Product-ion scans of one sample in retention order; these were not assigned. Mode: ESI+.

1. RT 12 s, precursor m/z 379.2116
strong (>30%): 149.015 214.941 256.950 258.939
medium (5-30%): 154.924 172.933 196.931 232.953 256.985 274.962 274.997 296.933 318.949 318.975
weak (<5%): 55.055 98.970 101.057 113.128 198.944 217.006 257.955 276.935

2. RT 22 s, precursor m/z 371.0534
strong (>30%): 116.969 195.037 268.263 275.058 371.054
medium (5-30%): 59.063 154.874 209.875 231.063 251.016 259.182 268.945 289.071 310.990 311.002 311.058 311.105 329.014 353.044 353.065 353.254 355.072

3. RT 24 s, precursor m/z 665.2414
strong (>30%): 647.236 665.250
medium (5-30%): 188.069 233.089 291.099 315.097 315.133 319.015 321.013 333.110 443.146 461.165 485.026 511.196 528.203 529.209 530.200 547.219 587.216 605.241 629.231 648.204

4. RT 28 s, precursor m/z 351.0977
strong (>30%): 351.100
medium (5-30%): 59.066 252.923 269.075 307.081 315.242 333.175 334.212
weak (<5%): 136.935 136.944 160.905 186.999 188.073 206.088 253.118 283.045

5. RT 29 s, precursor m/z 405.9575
strong (>30%): 346.021 389.186 405.957
medium (5-30%): 121.065 122.069 214.051 242.010 245.090 284.023 302.032
weak (<5%): 59.067 69.031 105.066 115.127 123.068 171.012 186.061 258.039 266.110 289.934 346.167 388.187

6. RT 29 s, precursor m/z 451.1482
strong (>30%): 451.148
medium (5-30%): 245.092 390.982 395.100 434.213 434.295
weak (<5%): 59.062 155.069 160.900 195.040 263.099 285.057 331.135 352.951 353.199 389.012 390.185 391.157 411.168 433.139 433.160 434.191

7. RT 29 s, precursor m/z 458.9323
strong (>30%): 217.018 265.059 360.964 376.934 376.955
medium (5-30%): 73.079 136.943 195.043 294.916 396.986

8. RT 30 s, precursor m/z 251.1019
strong (>30%): 209.116 251.102
medium (5-30%): 149.023 153.056 223.981
weak (<5%): 59.052 81.073 93.037 115.077 121.026 135.046 135.077 139.038 139.071 175.130 177.050 177.058 196.971 205.121 223.958 233.115 233.158

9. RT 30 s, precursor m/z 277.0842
strong (>30%): 277.083
medium (5-30%): 157.052 217.011
weak (<5%): 98.977 115.040 130.063 131.085 141.069 152.064 157.015 158.012 158.993 193.067 202.086 208.213 217.032 218.050 235.164

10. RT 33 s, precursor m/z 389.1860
strong (>30%): 195.036 389.187
medium (5-30%): 105.070 106.074 116.968 371.059
weak (<5%): 59.062 77.040 78.042 107.081 121.063 127.048 129.056 134.980 152.990 209.079 217.019 223.069 285.080 329.013 329.129 372.226

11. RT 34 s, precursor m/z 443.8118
strong (>30%): 383.980 399.167
medium (5-30%): 129.060 139.113 279.952 295.983 355.111 376.250 385.167 400.178 400.192 403.090 405.965 413.196
weak (<5%): 59.061 376.268

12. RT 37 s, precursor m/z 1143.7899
strong (>30%): 376.259 393.286 751.508 768.534
medium (5-30%): 1143.785

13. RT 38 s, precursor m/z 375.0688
strong (>30%): 314.990
medium (5-30%): 216.952 217.030 229.933 232.983 256.971

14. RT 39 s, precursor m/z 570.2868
strong (>30%): 195.036 570.284
medium (5-30%): 116.968
weak (<5%): 134.980 152.989 371.228 376.261 568.473

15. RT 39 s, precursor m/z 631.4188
strong (>30%): 167.085 256.170 631.418
medium (5-30%): 437.194
weak (<5%): 152.065 165.068 166.084 217.137 572.172

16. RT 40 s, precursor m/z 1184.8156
strong (>30%): 434.311 809.559
medium (5-30%): 1184.805

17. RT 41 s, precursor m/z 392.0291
strong (>30%): 375.249 376.259 376.282
medium (5-30%): 85.027 113.061 133.102 149.030 149.136 189.164 271.942 287.969 308.199 374.059
weak (<5%): 93.069

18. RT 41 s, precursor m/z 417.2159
strong (>30%): 417.219
medium (5-30%): 119.087 120.091 121.092
weak (<5%): 91.060 107.089 117.070 135.079 136.082 227.100 289.151 297.098 330.140 333.174 348.162 359.183 399.221

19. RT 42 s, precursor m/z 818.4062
strong (>30%): 415.210 432.238
medium (5-30%): 119.087 387.176 404.213 818.417
weak (<5%): 121.065 135.082 281.139 295.124 387.197 397.192 398.242 404.195 404.230

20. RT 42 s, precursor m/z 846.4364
strong (>30%): 415.210 432.237
medium (5-30%): 119.086 846.442
weak (<5%): 135.081 281.137 295.120

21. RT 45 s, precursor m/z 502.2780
strong (>30%): 502.278
medium (5-30%): 88.077 119.086 415.210
weak (<5%): 133.093 135.082 279.231 281.139 291.229 297.240 403.356 413.344 431.352 442.160 449.329 449.360 457.244 467.356 467.376 485.278 485.325 485.374

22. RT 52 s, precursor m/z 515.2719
strong (>30%): 409.173 473.145
medium (5-30%): 59.063 100.113 417.079
weak (<5%): 59.073 119.086 120.088 195.044 217.022 260.230 296.234 321.225 335.189 411.839 416.214 448.363 462.361

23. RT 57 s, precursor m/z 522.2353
strong (>30%): 393.086 449.149
medium (5-30%): 260.992 337.024 505.216 522.238
weak (<5%): 466.176

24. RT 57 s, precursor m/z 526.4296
strong (>30%): 327.200 453.172 526.427
medium (5-30%): 89.062 133.087 249.187 473.363 491.375 509.391
weak (<5%): 177.113 267.194 332.131 333.144 345.252 389.196 395.095 397.100 431.355 452.152 452.172 466.267 509.230

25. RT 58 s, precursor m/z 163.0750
strong (>30%): 77.040 105.033 163.074
medium (5-30%): 51.026 77.049 91.054
weak (<5%): 89.061

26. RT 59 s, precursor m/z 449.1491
strong (>30%): 337.021 393.083 449.144
medium (5-30%): 260.988
weak (<5%): 59.061 83.051 107.089 147.114 163.017 389.354

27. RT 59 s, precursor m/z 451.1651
strong (>30%): 331.129 395.103 451.165
medium (5-30%): 175.015 195.039 231.079 377.084 387.200 390.976 398.322 408.900 415.321 433.153 433.372 434.183
weak (<5%): 59.063 117.012 119.085 165.029 181.032 321.040 410.090

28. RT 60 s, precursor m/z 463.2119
strong (>30%): 463.209
medium (5-30%): 59.062
weak (<5%): 195.041 263.194 325.258 342.023 355.063 358.894 358.948 376.265 399.319 428.324 430.106 445.338 446.137

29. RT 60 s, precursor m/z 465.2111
strong (>30%): 465.208
medium (5-30%): 59.063 385.288 387.318 411.328 429.330 447.352 448.203
weak (<5%): 195.039 257.027 279.230 291.231 317.249 319.200 331.250 401.347 404.956 404.990 405.232 419.367 447.316 448.337

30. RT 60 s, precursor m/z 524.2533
strong (>30%): 451.163
medium (5-30%): 331.130 377.094 395.099 433.155 507.224 524.256
weak (<5%): 165.028 175.015 313.123 339.041 387.193 394.086 489.355

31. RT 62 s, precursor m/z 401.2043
strong (>30%): 59.063
medium (5-30%): 177.131 195.037 214.947 296.950 296.965 340.967 383.325

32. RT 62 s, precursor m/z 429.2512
strong (>30%): 429.252
medium (5-30%): 59.063 268.260 369.199
weak (<5%): 165.091 187.143 195.035 223.171 265.228 309.010 309.170 313.206 327.200 370.952 371.070 371.327 383.336 394.299

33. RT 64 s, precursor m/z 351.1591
strong (>30%): 193.066 277.083
medium (5-30%): 133.030 221.095 231.077 232.978 233.062 249.051 259.069 295.101
weak (<5%): 59.062 149.023 202.075 218.075 218.086 249.085 293.009 334.269

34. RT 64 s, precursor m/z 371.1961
strong (>30%): 59.063 195.035 315.138
medium (5-30%): 116.965 147.064 175.017 203.083 232.986 259.079 268.268 283.197 293.003 329.006 336.303
weak (<5%): 161.062 292.987 293.183 354.259

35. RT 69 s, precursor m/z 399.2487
strong (>30%): 338.968 399.247
medium (5-30%): 101.097 199.075 256.965 296.296 299.160 339.238
weak (<5%): 57.073 59.063 60.082 85.028 143.011 217.018 317.121 381.326

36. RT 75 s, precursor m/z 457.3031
strong (>30%): 59.063 457.303
medium (5-30%): 314.982 337.201 396.977 396.997 397.223 399.254
weak (<5%): 195.038 216.950 252.203 256.965 276.951 292.998 298.954 356.067 394.342 396.893 421.306 421.372 423.250 440.344

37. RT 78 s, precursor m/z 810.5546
strong (>30%): 616.173 810.555
medium (5-30%): 557.160 793.531
weak (<5%): 177.111 291.229

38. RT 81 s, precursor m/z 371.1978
strong (>30%): 371.198
medium (5-30%): 59.063 116.970 159.020 195.036 215.082 353.043
weak (<5%): 57.076 71.049 141.014 147.115 165.042 232.988 268.250 268.276 268.952 310.998 311.026 328.990 329.011 335.311 354.209

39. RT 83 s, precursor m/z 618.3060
strong (>30%): 618.304
medium (5-30%): 319.194 502.258 558.279
weak (<5%): 104.108 162.942 236.979 296.058 337.197 424.342 439.192 443.181 455.180 499.182 499.209 500.155 506.740 541.202 559.162

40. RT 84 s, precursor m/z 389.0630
strong (>30%): 116.968 195.036
medium (5-30%): 134.980 371.056 389.061
weak (<5%): 114.952 149.043 152.990 190.997 207.031 223.064 281.046 281.058 297.091

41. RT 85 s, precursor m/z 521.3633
strong (>30%): 184.074 503.332
medium (5-30%): 104.108 105.111 125.000 185.077
weak (<5%): 86.098 166.063 258.110 338.276 444.262 519.675

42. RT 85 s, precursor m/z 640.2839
strong (>30%): 542.318 640.285
medium (5-30%): 262.075 465.162 483.249 537.194 558.292 580.287 605.474 623.488
weak (<5%): 104.110 203.016 253.099 445.234 499.250 542.358 580.179 580.229 580.324 581.215 587.419 623.432

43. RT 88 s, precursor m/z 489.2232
strong (>30%): 489.224
medium (5-30%): 59.063 105.070 195.035 237.084 392.353
weak (<5%): 116.975 121.064 294.995 295.146 303.229 341.128 369.173 370.162 383.151 383.172 409.380 412.170 429.156 447.025 472.318 472.343

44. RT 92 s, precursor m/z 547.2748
strong (>30%): 184.073 530.376 547.282
medium (5-30%): 59.063 104.109 133.087 185.077 292.235 383.141 403.235 404.237 427.013 529.351
weak (<5%): 89.060 125.000 177.113 247.206 248.207 291.232 336.260 487.030 487.174

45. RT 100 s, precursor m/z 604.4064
strong (>30%): 546.355
medium (5-30%): 184.073 528.345 604.415
weak (<5%): 104.108 519.321 587.420

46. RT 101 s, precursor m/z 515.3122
strong (>30%): 515.313
medium (5-30%): 104.108 313.274 478.326 485.774
weak (<5%): 86.098 162.946 184.073 236.984 240.102 290.936 295.196 316.950 346.009 419.190 419.256 431.188 449.198 475.210 478.259 496.338 513.660

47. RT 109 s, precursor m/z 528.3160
strong (>30%): 528.320
medium (5-30%): 104.109 387.288 469.290 478.329 498.784 504.343 510.300
weak (<5%): 89.061 321.208 329.211 339.292 356.291 425.255 431.178 457.207 467.258 475.203 478.271 492.320 493.389 511.401

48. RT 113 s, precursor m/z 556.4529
strong (>30%): 371.227 498.344 503.406 521.417 539.425
medium (5-30%): 133.087 223.169 241.180 259.191 279.232 281.051 355.070 373.099 391.356 467.388 485.398 497.346
weak (<5%): 177.111 221.141 223.066 263.238 405.369

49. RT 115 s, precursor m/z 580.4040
strong (>30%): 522.354
medium (5-30%): 184.075 504.347 580.406
weak (<5%): 104.109

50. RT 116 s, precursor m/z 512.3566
strong (>30%): 512.359
medium (5-30%): 184.074 185.075 186.080 441.370 459.381 477.395 495.402
weak (<5%): 59.064 86.097 89.065 104.108 125.000 133.086 283.165 327.199 391.970 431.389 452.295 494.341 494.365 495.421

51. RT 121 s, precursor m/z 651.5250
strong (>30%): 651.526
medium (5-30%): 59.063
weak (<5%): 184.078 195.033 353.306 377.325 457.298 457.341 467.152 511.357 589.269 589.324 591.345 595.241 615.417 634.323

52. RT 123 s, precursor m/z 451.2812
strong (>30%): 59.063 433.349 434.155 451.281
medium (5-30%): 100.113 214.953 217.016 245.002 257.196 325.201 335.307 352.317 352.331 390.970 390.986 434.201
weak (<5%): 81.069 105.034 161.128 195.035 408.968

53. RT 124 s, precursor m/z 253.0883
strong (>30%): 59.063 116.968 195.036
medium (5-30%): 134.978 253.088
weak (<5%): 88.937 114.955 152.989

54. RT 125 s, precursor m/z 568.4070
strong (>30%): 510.355
medium (5-30%): 184.073 492.344 568.406
weak (<5%): 104.107 374.300

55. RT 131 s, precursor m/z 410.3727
strong (>30%): 59.063 410.375
medium (5-30%): 149.024
weak (<5%): 57.073 97.066 113.131 115.078 167.035 261.153 279.157 293.011 333.272 352.322 375.281 375.334 393.226 393.324 393.339

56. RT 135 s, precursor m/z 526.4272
strong (>30%): 184.073 185.076 327.202 526.431
medium (5-30%): 89.061 133.085 186.078 508.367 509.405
weak (<5%): 86.098 125.000 126.006 127.003 177.113 183.211 221.143 239.157 283.179 309.185 472.432 509.175 509.199

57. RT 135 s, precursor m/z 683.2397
strong (>30%): 195.036 683.248
medium (5-30%): 116.968 427.013
weak (<5%): 134.979 152.992 324.910 445.020

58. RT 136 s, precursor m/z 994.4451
strong (>30%): 433.153 489.216 994.447
medium (5-30%): 377.093 506.240 865.295 921.356 977.437
weak (<5%): 321.023 865.329 934.371 977.404

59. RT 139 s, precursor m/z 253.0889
strong (>30%): 59.063 116.968 195.036
medium (5-30%): 134.979 253.089
weak (<5%): 88.937 114.952 118.982 152.990

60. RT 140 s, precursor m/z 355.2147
strong (>30%): 295.195
medium (5-30%): 313.205 355.216
weak (<5%): 296.201 314.205

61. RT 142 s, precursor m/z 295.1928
strong (>30%): 295.193
medium (5-30%): 116.968 195.036 237.080
weak (<5%): 56.967 71.953 95.089 109.000 133.101 152.987 153.090 161.095 165.056 196.037 197.082 203.106 222.112 225.116 253.002 277.208

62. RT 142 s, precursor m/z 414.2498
strong (>30%): 295.194 354.234
medium (5-30%): 294.013 296.201 313.199 372.237
weak (<5%): 59.064 98.987 148.890 158.011 218.021 232.982 251.999 293.001 310.363 355.258 373.216 379.315

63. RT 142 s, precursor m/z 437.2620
strong (>30%): 295.195 377.198
medium (5-30%): 59.063 256.959 313.200 323.119 355.209 355.266 395.213
weak (<5%): 180.978 195.037 243.087 378.210 395.957 396.252

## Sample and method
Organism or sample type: Homo sapiens
Study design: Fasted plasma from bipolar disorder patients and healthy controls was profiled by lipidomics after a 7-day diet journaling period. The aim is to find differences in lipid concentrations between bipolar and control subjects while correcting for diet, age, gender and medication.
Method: positive mode QTOF
Material: fasted plasma
Clinical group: healthy control
Dataset: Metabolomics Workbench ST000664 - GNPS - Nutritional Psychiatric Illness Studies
